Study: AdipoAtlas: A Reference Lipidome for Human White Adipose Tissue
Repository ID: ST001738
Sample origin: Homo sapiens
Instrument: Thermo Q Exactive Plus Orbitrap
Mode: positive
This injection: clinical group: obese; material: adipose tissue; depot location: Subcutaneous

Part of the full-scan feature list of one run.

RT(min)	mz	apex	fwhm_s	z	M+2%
9.63	288.922	1.6e6	75	-	-
9.64	214.084	7.8e5	6	-	-
9.64	216.923	6.7e5	84	-	-
9.66	284.295	5.5e6	13	1	-
9.66	619.755	7.4e5	12	1	-
9.72	102.092	2.4e6	3	-	-
9.72	605.079	9.0e5	12	-	-
9.76	605.414	8.5e5	14	-	-
9.76	214.095	9.5e5	18	-	-
9.78	125.986	1.2e6	12	-	-
9.78	590.404	8.8e5	13	1	-
9.79	102.092	3.0e6	4	-	-
9.79	328.321	1.8e6	10	-	-
9.79	223.096	7.6e5	47	-	-
9.80	158.154	6.5e5	11	-	-
9.81	100.076	5.5e6	6	-	-
9.82	431.313	7.3e5	10	1	-
9.82	350.303	6.5e5	9	1	-
9.83	590.738	7.8e5	14	-	-
9.83	409.331	4.4e6	9	1	4
9.84	401.341	4.8e6	10	1	5
9.85	214.084	1.0e6	17	-	-
9.87	114.092	1.2e6	16	-	-
9.89	575.729	7.5e5	15	3	-
9.89	102.092	3.4e6	20	-	-
9.90	223.133	7.7e5	11	1	-
9.91	226.951	1.8e6	11	-	-
9.92	114.092	1.2e6	6	-	-
9.92	833.064	6.9e5	12	1	-
9.96	214.084	1.1e6	18	-	-
9.97	103.956	1.5e6	44	-	-
9.97	339.287	7.3e5	8	1	-
9.97	832.562	6.2e5	16	-	-
9.99	141.000	3.8e6	19	-	-
10.01	226.951	1.5e6	7	-	-
10.02	214.095	1.1e6	21	-	-
10.02	431.169	5.8e5	8	1	-
10.04	164.921	7.9e5	76	-	-
10.04	365.302	5.7e5	9	1	-
10.06	167.013	8.1e5	128	-	-
10.06	810.549	7.6e5	16	2	-
10.06	101.080	6.4e5	85	-	-
10.06	436.317	5.9e5	10	1	-
10.07	149.023	1.8e6	24	-	-
10.07	350.305	8.3e5	12	1	-
10.07	789.038	7.9e5	15	2	-
10.11	114.092	1.4e6	12	-	-
10.13	141.000	3.8e6	8	-	-
10.13	766.523	8.9e5	16	-	-
10.13	159.030	7.4e5	4	-	-
10.13	223.096	7.1e5	4	-	-
10.14	482.360	6.1e6	11	-	-
10.14	909.783	4.3e6	7	1	15
10.14	535.377	1.1e6	11	-	-
10.14	788.536	1.0e6	16	-	-
10.15	426.394	7.2e5	9	-	-
10.17	534.374	3.7e6	11	-	-
10.17	102.092	3.1e6	3	-	-
10.17	483.364	1.8e6	11	-	-
10.17	492.383	1.4e6	9	1	-
10.17	125.986	1.3e6	23	1	-
10.17	228.069	7.0e5	670	-	-
10.17	524.345	6.6e5	9	1	33
10.17	444.389	6.0e5	8	1	-
10.18	118.065	2.3e6	41	-	-
10.18	159.011	1.1e6	222	-	-
10.18	767.025	7.9e5	13	2	-
10.19	214.084	1.2e6	10	-	-
10.20	159.030	6.8e5	11	-	-
10.21	433.331	4.7e6	8	1	-
10.21	102.092	3.2e6	4	-	-
10.21	193.086	1.7e6	8	1	-
10.21	395.214	1.6e6	12	-	-
10.21	389.197	1.3e6	13	-	-
10.21	744.510	9.2e5	15	2	-
10.21	450.358	6.3e5	8	-	-
10.22	114.092	1.3e6	5	-	-
10.22	501.355	1.0e6	11	1	5
10.23	400.378	1.7e6	8	1	5
10.27	102.092	4.1e6	4	-	-
10.27	422.360	8.5e5	10	-	-
10.29	332.292	7.1e5	10	-	-
10.30	551.425	1.4e6	9	1	-
10.30	722.497	7.9e5	15	-	-
10.31	114.092	1.3e6	7	-	-
10.31	214.094	7.1e5	7	-	-
10.32	279.159	2.5e6	11	1	-
10.32	396.383	1.3e6	8	1	-
10.32	223.096	8.0e5	30	-	-
10.32	167.034	7.6e5	9	1	-
10.33	436.342	7.3e5	7	1	-
10.33	722.998	6.2e5	16	1	-
10.34	214.084	1.0e6	9	-	-
10.35	102.092	3.6e6	7	-	-
10.35	429.240	2.8e6	7	1	8
10.35	487.357	6.8e5	8	-	-
10.36	214.095	1.1e6	18	-	-
10.37	549.409	4.4e6	9	1	8
10.37	567.420	3.0e6	9	1	11
10.43	103.956	1.6e6	20	-	-
